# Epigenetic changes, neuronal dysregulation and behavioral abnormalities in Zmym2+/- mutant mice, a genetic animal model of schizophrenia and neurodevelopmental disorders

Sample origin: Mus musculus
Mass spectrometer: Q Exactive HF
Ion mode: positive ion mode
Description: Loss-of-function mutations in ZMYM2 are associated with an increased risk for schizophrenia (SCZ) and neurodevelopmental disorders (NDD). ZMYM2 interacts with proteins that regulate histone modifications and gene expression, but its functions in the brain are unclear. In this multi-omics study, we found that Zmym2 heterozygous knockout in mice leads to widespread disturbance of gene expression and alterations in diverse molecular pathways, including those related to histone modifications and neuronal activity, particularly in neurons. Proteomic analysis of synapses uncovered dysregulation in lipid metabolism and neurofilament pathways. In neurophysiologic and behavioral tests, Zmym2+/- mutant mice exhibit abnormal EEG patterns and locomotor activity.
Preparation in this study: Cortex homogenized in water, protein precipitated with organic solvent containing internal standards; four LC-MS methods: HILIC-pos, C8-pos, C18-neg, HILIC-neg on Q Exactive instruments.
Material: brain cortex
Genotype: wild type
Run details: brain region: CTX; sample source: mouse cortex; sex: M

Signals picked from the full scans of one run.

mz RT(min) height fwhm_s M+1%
187.108 8.38 6.5e5 4 9
230.096 8.38 4.9e5 4 -
148.061 8.38 3.3e6 3 -
268.052 8.39 2.5e6 2 9
196.170 8.39 9.8e5 2 -
247.176 8.39 8.7e5 1 13
86.060 8.39 6.8e5 6 -
102.128 8.39 6.6e5 1 -
100.076 8.39 2.1e6 2 -
216.086 8.41 5.0e5 45 -
172.031 8.41 5.4e5 1 -
206.140 8.41 9.4e5 7 -
100.076 8.42 2.0e6 1 -
125.071 8.42 2.7e5 29 -
154.059 8.42 1.2e6 1 -
152.022 8.42 1.1e6 2 -
90.055 8.42 9.7e5 2 -
172.031 8.43 1.7e6 1 -
130.050 8.44 1.6e6 3 -
165.114 8.44 5.0e5 9 -
137.071 8.45 1.7e6 3 -
171.030 8.45 3.8e5 5 -
285.128 8.45 3.0e6 4 -
172.031 8.45 2.5e6 4 -
152.022 8.45 1.6e6 3 -
171.036 8.45 1.4e6 5 9
416.198 8.45 1.2e6 4 -
247.161 8.45 1.2e6 7 -
249.167 8.45 6.1e5 7 -
302.105 8.45 3.0e5 1 -
87.079 8.46 3.7e5 2 -
192.015 8.46 2.7e5 2 -
432.172 8.46 2.6e6 4 13
207.989 8.46 3.2e5 4 -
136.048 8.47 2.1e6 4 -
301.102 8.47 1.6e6 4 -
264.144 8.47 1.6e6 5 -
563.241 8.47 7.1e5 3 -
134.084 8.47 8.5e5 5 -
694.310 8.48 5.4e5 4 -
132.508 8.48 4.2e5 6 -
72.056 8.48 5.2e5 5 -
394.216 8.48 5.3e5 3 -
87.079 8.48 5.2e5 4 -
131.648 8.48 4.6e5 4 -
547.268 8.48 4.4e5 4 -
286.132 8.48 3.4e5 5 -
186.981 8.48 3.2e5 6 -
131.646 8.48 2.9e5 3 -
91.058 8.49 4.3e5 3 -
104.410 8.49 3.1e5 2 -
132.510 8.49 2.7e5 3 -
176.103 8.52 6.8e5 5 -
104.409 8.52 5.4e5 6 -
103.807 8.52 4.8e5 6 -
234.002 8.52 4.1e5 5 -
118.065 8.52 3.8e5 38 -
207.207 8.52 2.5e6 3 9
218.139 8.54 1.0e6 2 -
103.806 8.54 2.8e5 7 -
270.202 8.54 4.0e5 4 -
547.267 8.54 3.4e5 2 -
247.174 8.55 3.0e5 3 -
286.131 8.55 2.9e5 2 -
189.124 8.55 2.7e5 4 -
218.139 8.55 9.9e5 3 -
161.137 8.56 2.1e6 1 -
175.108 8.59 7.4e5 5 -
308.091 8.59 5.2e5 14 -
74.097 8.59 2.3e6 3 -
133.074 8.61 2.4e6 1 -
198.053 8.61 1.1e6 3 -
88.039 8.61 2.6e5 6 -
90.055 8.61 1.7e6 6 -
161.137 8.62 2.3e6 1 -
100.076 8.62 2.1e6 3 -
254.019 8.62 7.4e5 4 -
74.097 8.62 2.7e6 2 -
276.119 8.62 6.3e5 5 12
124.087 8.63 3.3e6 2 -
238.045 8.63 4.9e5 5 -
116.071 8.64 4.6e5 9 -
101.071 8.64 3.7e5 8 -
100.076 8.64 1.9e6 2 -
148.061 8.64 1.9e6 1 -
198.186 8.64 1.8e6 2 -
86.060 8.64 4.7e5 15 -
74.097 8.65 2.7e6 2 -
184.986 8.66 1.8e6 1 -
147.077 8.67 1.7e6 4 -
114.067 8.68 2.7e6 1 -
100.076 8.68 2.2e6 5 -
118.087 8.68 7.9e5 7 -
84.044 8.68 4.2e5 32 -
74.097 8.69 2.6e6 2 -
105.111 8.69 2.2e6 3 -
148.061 8.69 2.0e6 2 -
130.050 8.69 1.0e6 4 -
154.059 8.69 7.4e5 3 -
184.986 8.69 2.1e6 6 -
186.981 8.70 7.7e5 7 -
143.959 8.71 5.3e5 17 -
100.076 8.71 2.1e6 2 -
132.074 8.71 5.1e5 4 -
140.996 8.71 4.2e5 15 -
74.097 8.72 2.4e6 1 -
133.080 8.72 2.6e6 1 -
118.087 8.72 7.0e5 1 -
243.171 8.72 3.5e5 4 17
139.988 8.73 4.1e5 17 -
123.056 8.73 3.5e5 12 -
105.111 8.73 1.4e6 6 -
130.050 8.73 8.1e5 1 -
100.076 8.74 2.1e6 3 -
261.145 8.74 1.5e6 4 13
163.123 8.74 3.4e5 5 10
154.059 8.75 8.2e5 2 -
110.009 8.75 1.9e6 2 -
153.033 8.75 6.9e5 2 -
128.020 8.75 6.2e5 1 -
134.045 8.76 1.2e6 4 -
90.055 8.76 5.5e5 3 -
74.097 8.76 2.5e6 4 -
128.020 8.76 1.1e6 1 -
102.128 8.76 4.7e5 6 -
245.161 8.77 1.8e6 5 12
94.045 8.77 3.6e5 2 -
100.076 8.78 2.1e6 2 -
118.087 8.78 8.1e5 5 -
128.020 8.80 2.0e6 2 -
83.060 8.80 5.3e5 4 5
204.123 8.80 4.9e5 1 -
111.010 8.80 8.9e5 4 -
82.537 8.81 6.4e5 3 -
132.074 8.81 3.1e5 3 -
134.045 8.81 9.0e5 1 -
133.074 8.81 3.9e5 1 -
132.074 8.81 3.5e5 7 -
114.067 8.82 2.0e6 3 -
104.071 8.82 7.6e5 9 -
130.017 8.82 3.9e5 8 -
169.046 8.82 6.7e5 9 -
265.016 8.83 8.6e5 7 21
133.074 8.83 4.1e5 11 -
123.041 8.83 4.0e5 8 -
128.020 8.83 2.4e6 3 3
124.087 8.83 2.2e6 3 -
242.000 8.83 3.2e5 7 27
232.129 8.83 3.0e5 4 10
111.010 8.84 1.0e6 6 -
134.045 8.84 9.0e5 3 -
90.055 8.84 4.9e5 12 -
94.045 8.85 6.5e5 5 -
223.989 8.85 3.7e5 7 -
85.028 8.85 7.7e5 1 -
134.045 8.86 8.6e5 4 -
118.087 8.86 8.5e5 4 -
192.062 8.86 4.1e5 9 -
133.080 8.86 1.4e6 2 -
128.020 8.87 2.0e6 2 15
185.984 8.87 4.9e5 24 -
100.112 8.87 2.7e5 2 -
146.118 8.87 2.5e6 2 -
206.129 8.87 2.0e6 2 -
101.071 8.87 3.2e5 37 -
316.321 8.87 2.8e5 25 -
198.186 8.88 2.0e6 9 -
205.121 8.88 1.1e6 3 -
85.028 8.89 1.7e6 4 5
145.050 8.89 2.8e5 3 -
242.079 8.89 3.5e5 5 -
114.067 8.90 1.8e6 3 -
206.130 8.90 1.1e6 4 -
100.112 8.90 3.3e5 6 -
100.076 8.92 2.3e6 3 -
124.087 8.92 2.0e6 2 -
204.119 8.92 1.6e6 2 -
118.087 8.92 8.9e5 3 -
134.045 8.92 8.3e5 2 -
288.290 8.92 6.5e5 128 -
216.086 8.92 5.5e5 19 -
125.071 8.92 2.6e5 27 -
196.170 8.93 1.2e6 35 -
184.986 8.93 1.0e6 1 -
100.076 8.94 2.0e6 1 -
133.080 8.94 1.3e6 5 3
118.087 8.94 1.1e6 1 -
125.987 8.94 4.9e5 23 -
163.116 8.94 4.1e5 1 -
134.045 8.95 8.7e5 2 -
172.031 8.95 3.4e5 6 -
263.146 8.95 2.9e5 4 -
100.076 8.96 2.2e6 2 -
152.037 8.96 1.0e6 6 -
154.059 8.96 3.5e5 7 -
124.087 8.96 1.9e6 2 -
186.981 8.96 3.8e5 12 -
100.076 8.97 2.1e6 1 -
124.087 8.97 1.9e6 7 -
147.115 8.98 3.9e5 4 -
144.982 8.99 3.5e5 40 -
74.097 9.00 2.1e6 1 -
163.110 9.00 1.7e6 1 -
203.139 9.00 3.8e5 5 -
87.044 9.00 3.6e5 6 -
100.076 9.01 2.2e6 2 -
123.056 9.01 4.1e5 31 -
118.087 9.01 3.1e6 3 -
158.027 9.02 7.1e5 34 -
103.039 9.02 4.2e5 6 -
141.001 9.02 3.2e5 17 -
74.097 9.02 2.0e6 2 -
323.218 9.02 1.6e6 2 12
200.069 9.02 1.4e6 5 -
216.086 9.02 5.7e5 13 -
134.045 9.03 9.3e5 7 -
184.095 9.03 6.6e5 6 -
102.091 9.03 6.0e5 5 -
279.191 9.03 3.0e5 4 -
162.699 9.03 2.6e5 5 -
138.055 9.03 1.6e6 1 -
161.529 9.03 2.9e5 5 -
74.097 9.04 2.3e6 2 -
248.149 9.05 1.3e6 6 17
162.109 9.05 3.5e6 3 -
162.101 9.05 7.4e5 3 -
147.077 9.05 5.9e5 7 -
167.013 9.06 2.3e6 4 -
100.076 9.06 2.2e6 3 -
162.119 9.06 1.8e6 5 -
114.067 9.06 1.6e6 5 9
141.066 9.06 1.5e6 3 -
162.126 9.06 5.4e5 2 -
198.186 9.07 2.0e6 8 -
163.110 9.07 1.3e6 1 -
163.119 9.07 5.0e5 4 -
163.120 9.07 2.9e5 3 -
162.109 9.08 1.8e6 1 -
176.128 9.08 5.9e5 4 -
100.076 9.08 2.4e6 4 -
176.011 9.08 5.0e5 5 -
213.124 9.09 4.2e5 8 -
204.123 9.10 2.1e6 3 -
170.033 9.10 2.0e6 2 -
124.087 9.10 1.7e6 5 -
84.960 9.10 1.0e6 6 -
134.045 9.10 7.7e5 2 -
143.082 9.10 7.6e5 2 -
84.960 9.12 1.2e6 2 -
74.097 9.13 2.1e6 4 -
102.128 9.14 3.5e5 12 -
204.123 9.14 1.7e6 4 -
74.097 9.15 2.1e6 3 -
84.960 9.15 1.2e6 4 -
158.027 9.15 4.3e5 2 -
134.045 9.15 6.2e5 1 -
140.068 9.16 6.6e5 1 -
162.115 9.16 4.7e5 1 -
140.068 9.17 8.9e5 3 6
249.156 9.17 6.2e5 5 10
124.087 9.18 1.6e6 5 -
257.147 9.18 3.6e5 3 -
119.084 9.18 3.2e5 5 -
196.170 9.19 1.1e6 8 -
114.067 9.19 1.6e6 1 -
158.040 9.19 2.9e5 5 -
139.098 9.20 3.1e5 6 -
163.116 9.21 9.6e5 3 -
114.067 9.21 1.6e6 4 -
100.076 9.23 2.2e6 1 -
198.186 9.23 1.8e6 3 -
84.960 9.23 1.3e6 3 -
148.061 9.23 9.5e5 2 -
134.045 9.23 5.5e5 3 -
309.138 9.23 3.3e5 4 -
204.123 9.24 1.6e6 2 -
170.033 9.25 1.3e6 2 -
158.027 9.25 4.9e5 7 -
100.076 9.25 2.1e6 2 -
142.027 9.25 9.0e5 2 -
265.177 9.25 9.0e5 12 -
151.035 9.25 8.2e5 3 -
163.116 9.26 5.8e5 2 -
142.027 9.26 1.3e6 2 -
114.067 9.26 1.2e6 2 -
148.061 9.27 8.6e5 8 8
143.997 9.27 5.4e5 3 -
100.076 9.28 2.0e6 1 -
138.055 9.28 4.1e5 3 -
142.027 9.29 2.5e6 1 -
151.035 9.29 6.8e5 1 -
143.997 9.29 5.2e5 20 -
196.170 9.29 1.1e6 5 -
144.982 9.29 3.1e5 2 -
124.087 9.29 1.4e6 4 -
170.033 9.29 1.4e6 2 -
84.960 9.29 1.1e6 3 -
146.118 9.30 7.6e5 7 -
134.045 9.30 5.0e5 4 -
118.066 9.31 2.7e5 5 -
74.097 9.32 1.8e6 6 -
204.123 9.32 1.8e6 5 -
114.067 9.32 1.3e6 3 -
151.035 9.32 6.3e5 4 -
104.071 9.32 6.0e5 7 -
133.080 9.32 4.9e5 9 -
100.076 9.33 2.1e6 1 -
198.186 9.33 1.8e6 5 -
138.055 9.33 7.4e5 3 9
144.982 9.33 2.9e5 10 -
138.055 9.34 7.1e5 1 -
176.116 9.34 7.0e5 1 -
102.128 9.34 3.3e5 4 -
175.114 9.34 2.8e5 2 -
176.123 9.35 3.5e6 2 -
175.114 9.35 6.7e5 2 -
138.055 9.35 6.5e5 1 -
151.035 9.35 5.4e5 12 -
118.065 9.35 2.9e5 2 -
124.087 9.36 1.4e6 1 -
84.960 9.36 1.0e6 1 -
312.167 9.36 3.9e5 4 14
104.107 9.36 3.3e6 5 -
204.123 9.36 1.6e6 4 -
114.067 9.36 1.3e6 3 -
306.188 9.36 1.3e6 6 13
158.093 9.36 2.9e5 2 -
167.013 9.37 3.1e6 9 -
196.170 9.37 1.0e6 3 -
146.118 9.37 8.0e5 3 -
138.055 9.37 5.4e5 3 -
147.077 9.37 3.0e5 15 -
217.155 9.37 3.0e5 4 -
292.198 9.38 5.3e5 7 -
116.071 9.38 3.9e5 9 -
100.076 9.38 2.2e6 6 -
124.087 9.38 1.5e6 2 -
176.116 9.38 1.4e6 6 7
84.960 9.38 1.1e6 1 -
349.231 9.38 1.1e6 4 14
130.098 9.38 3.0e5 6 -
102.128 9.39 2.7e5 7 11
184.986 9.39 3.4e5 15 -
198.186 9.40 1.9e6 4 -
158.093 9.40 3.0e5 3 -
221.000 9.40 2.9e5 14 -
134.045 9.41 4.6e5 1 -
196.170 9.41 1.1e6 6 -
175.115 9.41 5.7e5 3 -
189.135 9.41 3.8e5 2 -
204.123 9.42 1.3e6 2 -
175.114 9.42 7.7e5 3 -
148.061 9.42 7.5e5 3 -
144.102 9.42 6.0e5 1 -
123.056 9.42 3.5e5 7 -
100.076 9.42 2.1e6 2 -
130.050 9.42 3.1e5 8 -
101.071 9.42 2.7e5 9 8
118.065 9.42 2.7e5 8 -
124.087 9.43 1.4e6 2 -
148.061 9.43 7.3e5 2 -
104.071 9.43 5.6e5 3 -
164.009 9.43 2.9e5 22 -
189.135 9.43 4.4e5 4 -
156.077 9.45 6.8e5 2 -
163.116 9.45 4.5e5 2 -
112.087 9.46 5.1e5 2 -
204.123 9.46 1.2e6 5 -
84.960 9.46 8.7e5 8 -
86.060 9.46 3.1e5 18 -
104.107 9.47 2.2e6 2 -
74.097 9.47 1.7e6 4 -
118.087 9.47 2.3e6 3 -
144.102 9.47 2.1e6 4 8
148.061 9.47 7.7e5 2 -
146.165 9.47 3.4e5 22 -
367.143 9.48 6.5e5 5 18
104.071 9.48 5.8e5 2 -
158.027 9.49 5.2e5 14 -
124.087 9.49 1.5e6 3 -
158.118 9.49 5.9e5 1 -
130.050 9.49 3.0e5 19 -
198.186 9.50 1.9e6 14 -
144.982 9.50 3.0e5 27 -
116.071 9.50 3.7e5 10 -
100.076 9.50 2.3e6 4 -
118.087 9.50 2.3e6 3 -
133.097 9.50 3.0e5 11 8
167.013 9.51 2.5e6 2 -
104.107 9.51 1.8e6 3 -
114.067 9.51 1.3e6 2 -
104.071 9.51 6.0e5 2 -
156.077 9.52 1.4e6 4 -
100.076 9.52 2.1e6 1 -
142.027 9.53 3.5e6 2 -
118.087 9.53 2.0e6 2 -
124.087 9.53 1.3e6 1 -
74.097 9.53 1.7e6 2 -
204.123 9.53 8.3e5 8 -
146.118 9.53 4.5e5 2 -
